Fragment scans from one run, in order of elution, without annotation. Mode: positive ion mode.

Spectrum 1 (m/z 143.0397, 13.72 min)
120.0239 23
114.1151 5
102.0128 2
97.0077 7
88.0233 52
79.0180 100
78.9972 9
70.0128 28
61.0076 3
60.9866 2
60.9579 3
56.9652 37

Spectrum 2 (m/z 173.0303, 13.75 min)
173.0306 4
150.0144 100
145.0355 2
132.0037 20
126.9985 3
122.0195 80
104.0088 5
99.0034 32
97.0079 8
80.9929 5

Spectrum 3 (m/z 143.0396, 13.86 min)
120.0237 19
114.1155 3
97.0077 10
88.0233 35
79.0180 100
78.9971 3
70.0127 26
61.0074 6
60.9581 2
56.9652 32

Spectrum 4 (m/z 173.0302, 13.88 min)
173.0303 3
150.0143 100
132.0036 21
126.9982 3
122.0194 76
104.0085 6
99.0034 29
97.0079 7
80.9928 5
78.9973 2

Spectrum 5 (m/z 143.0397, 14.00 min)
120.0238 20
114.1154 3
97.0078 10
88.0233 34
79.0180 100
78.9971 3
70.0127 30
61.0075 5
60.9580 3
56.9652 29

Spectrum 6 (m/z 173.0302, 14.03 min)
173.0304 4
150.0143 100
145.0357 2
132.0037 21
126.9984 3
122.0194 85
104.0085 5
99.0034 33
97.0078 8
80.9927 6
78.9972 3

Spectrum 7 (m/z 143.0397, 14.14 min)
120.0238 17
114.1155 3
97.0078 9
88.0233 33
79.0180 100
78.9972 2
70.0127 30
61.0074 4
56.9652 32

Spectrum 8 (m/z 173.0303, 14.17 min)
173.0303 4
150.0143 100
145.0353 3
132.0037 22
126.9981 3
122.0194 75
104.0084 5
99.0035 32
97.0078 8
80.9927 6
78.9972 3

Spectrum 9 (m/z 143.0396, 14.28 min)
120.0238 24
114.1152 7
97.0285 2
97.0078 3
88.0233 44
79.0180 100
78.9971 3
70.0127 33
61.0076 3
60.9868 3
60.9581 3
56.9652 40

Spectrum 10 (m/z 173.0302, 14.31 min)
173.0307 5
150.0143 100
145.0352 2
132.0037 24
126.9984 3
122.0194 84
104.0087 5
99.0035 32
97.0077 7
80.9926 4
78.9972 2

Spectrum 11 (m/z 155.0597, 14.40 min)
131.9744 62
113.9639 100
109.1015 4
108.9584 16
104.9100 3
90.9478 90
72.9373 91
71.0144 3
67.0545 4
56.9652 33

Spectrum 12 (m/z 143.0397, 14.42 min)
120.0238 18
114.1154 2
97.0078 8
88.0233 33
79.0180 100
78.9973 3
70.0128 28
61.0074 5
60.9581 2
56.9652 32

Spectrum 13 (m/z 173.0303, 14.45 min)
173.0300 5
150.0144 100
145.0355 3
132.0037 23
126.9985 4
122.0194 80
104.0087 5
99.0034 31
97.0078 7
80.9927 4
78.9972 3

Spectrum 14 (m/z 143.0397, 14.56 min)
120.0238 22
97.0076 6
88.0233 35
79.0180 100
70.0127 37
61.0075 2
56.9652 37

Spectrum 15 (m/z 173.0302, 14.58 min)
173.0298 4
150.0143 100
145.0356 2
132.0036 20
126.9983 3
122.0194 80
104.0086 5
99.0034 32
97.0078 8
80.9928 5

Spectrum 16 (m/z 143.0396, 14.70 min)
120.0237 16
114.1154 2
97.0078 8
88.0233 31
79.0180 100
70.0127 29
61.0075 5
56.9652 32

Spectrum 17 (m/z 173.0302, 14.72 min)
173.0305 4
150.0144 100
149.9799 2
132.0038 20
126.9984 3
122.0194 73
104.0086 5
99.0034 26
97.0080 7
80.9928 4
78.9971 3

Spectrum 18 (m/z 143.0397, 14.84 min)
120.0238 14
114.1155 3
97.0078 7
88.0233 32
79.0180 100
70.0127 28
61.0075 6
56.9652 32

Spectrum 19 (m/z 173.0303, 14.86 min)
173.0305 5
150.0143 100
149.9797 2
145.0353 2
132.0036 20
126.9984 3
122.0194 78
104.0089 6
99.0034 33
97.0079 8
80.9928 6
78.9972 3

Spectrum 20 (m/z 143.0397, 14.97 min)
120.0238 13
114.1154 3
97.0077 5
88.0233 31
79.0180 100
78.9973 2
70.0127 29
61.0075 5
60.9580 2
56.9652 32

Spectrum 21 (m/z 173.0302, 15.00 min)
173.0306 5
150.0143 100
149.9787 3
132.0036 20
122.0194 77
104.0085 5
99.0034 30
97.0078 7
80.9925 4
78.9972 2

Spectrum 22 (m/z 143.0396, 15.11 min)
120.0237 12
97.0076 2
88.0233 38
79.0180 100
70.0128 28
61.0074 5
56.9652 30

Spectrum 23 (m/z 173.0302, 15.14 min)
173.0310 5
150.0144 100
145.0351 3
132.0036 22
126.9983 4
122.0194 80
104.0088 6
99.0035 32
97.0077 7
80.9927 4
78.9972 3

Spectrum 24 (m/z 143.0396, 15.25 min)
120.0238 10
114.1154 2
97.0082 3
88.0233 46
79.0180 100
70.0127 34
61.0076 5
56.9652 43

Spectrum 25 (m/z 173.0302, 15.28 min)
173.0308 6
150.0144 100
145.0358 3
132.0038 20
122.0194 74
104.0086 6
99.0034 33
97.0079 7
80.9929 4

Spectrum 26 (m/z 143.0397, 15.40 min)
120.0238 8
97.0077 4
88.0233 32
79.0180 100
70.0127 29
61.0075 6
56.9652 30

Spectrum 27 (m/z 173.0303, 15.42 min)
173.0300 4
150.0144 100
145.0354 2
132.0037 21
122.0194 72
104.0087 7
99.0034 29
97.0077 7
80.9927 4

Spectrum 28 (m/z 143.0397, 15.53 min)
120.0238 8
88.0233 43
79.0180 100
70.0128 35
61.0076 5
56.9652 38

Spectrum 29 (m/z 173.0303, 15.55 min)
173.0304 7
150.0144 100
149.9798 3
132.0038 21
126.9984 3
122.0195 83
104.0089 7
99.0034 30
97.0078 6
80.9929 4
78.9973 3

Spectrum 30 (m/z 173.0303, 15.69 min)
173.0308 6
150.0144 100
145.0351 3
132.0037 21
126.9987 3
122.0194 84
104.0087 4
99.0034 32
97.0078 9
80.9929 4

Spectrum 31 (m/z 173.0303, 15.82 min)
173.0300 8
150.0143 100
132.0037 21
126.9984 4
122.0194 82
104.0086 8
100.1121 3
99.0035 31
97.0078 8
80.9929 5

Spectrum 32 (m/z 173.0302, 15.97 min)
173.0307 9
150.0144 100
145.0355 5
132.0038 19
122.0194 76
104.0089 4
99.0034 31
97.0075 8
80.9929 5

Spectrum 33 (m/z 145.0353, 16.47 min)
122.0194 100
121.9663 18
104.0088 3
97.0079 11
81.0143 11
78.9971 5
75.9725 2
72.0092 3
62.9293 6
60.9870 3

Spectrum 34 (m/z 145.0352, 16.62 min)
145.0355 10
122.0194 100
121.9663 31
117.0700 4
104.0086 6
100.1123 6
99.0033 4
97.0078 18
90.0196 4
81.0145 11
80.9928 3
78.9970 5
72.0092 3
62.9294 14
60.9580 5

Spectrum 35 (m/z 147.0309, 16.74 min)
147.0311 13
142.0257 19
124.0151 100
123.9645 6
122.0194 3
119.0854 3
106.0040 3
99.0035 5
97.0078 10
82.9886 2
78.9972 3
64.9275 4

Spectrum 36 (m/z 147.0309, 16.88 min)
147.0312 12
142.0258 19
124.0151 100
123.9644 11
122.0194 3
119.0860 3
106.0045 3
99.0034 5
97.0077 11
78.9972 4
64.9275 6

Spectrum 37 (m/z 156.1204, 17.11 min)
133.1041 33
105.0733 100
93.0368 7
87.0626 3
77.0419 39
75.0722 3
75.0264 3
69.0597 3
59.0316 16
52.9025 3

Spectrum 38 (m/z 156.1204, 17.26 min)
133.1047 33
128.0889 6
122.8540 4
105.0732 100
93.0368 5
87.0629 5
77.0419 32
59.0315 6

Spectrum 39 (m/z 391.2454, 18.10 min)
391.2456 100
149.0236 15
72.9759 2

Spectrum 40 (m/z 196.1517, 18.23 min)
196.1518 12
173.1359 78
155.1256 3
145.1043 3
114.0735 5
107.0524 13
105.0732 13
93.0371 5
91.0575 100
89.0419 2
81.0700 18
79.0212 8
75.0263 3
73.0470 19
62.9900 6
61.0108 23
59.0315 3

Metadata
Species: Camellia sinensis
MS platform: Thermo Q-Exactive Focus
Study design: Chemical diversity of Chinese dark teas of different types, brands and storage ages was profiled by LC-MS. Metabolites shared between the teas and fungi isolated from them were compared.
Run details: treatment: Dark brick tea; material: dark tea leaves; factory: Hunan Baishaxi Tea Factory Co. Ltd; time: 3 years storage
Data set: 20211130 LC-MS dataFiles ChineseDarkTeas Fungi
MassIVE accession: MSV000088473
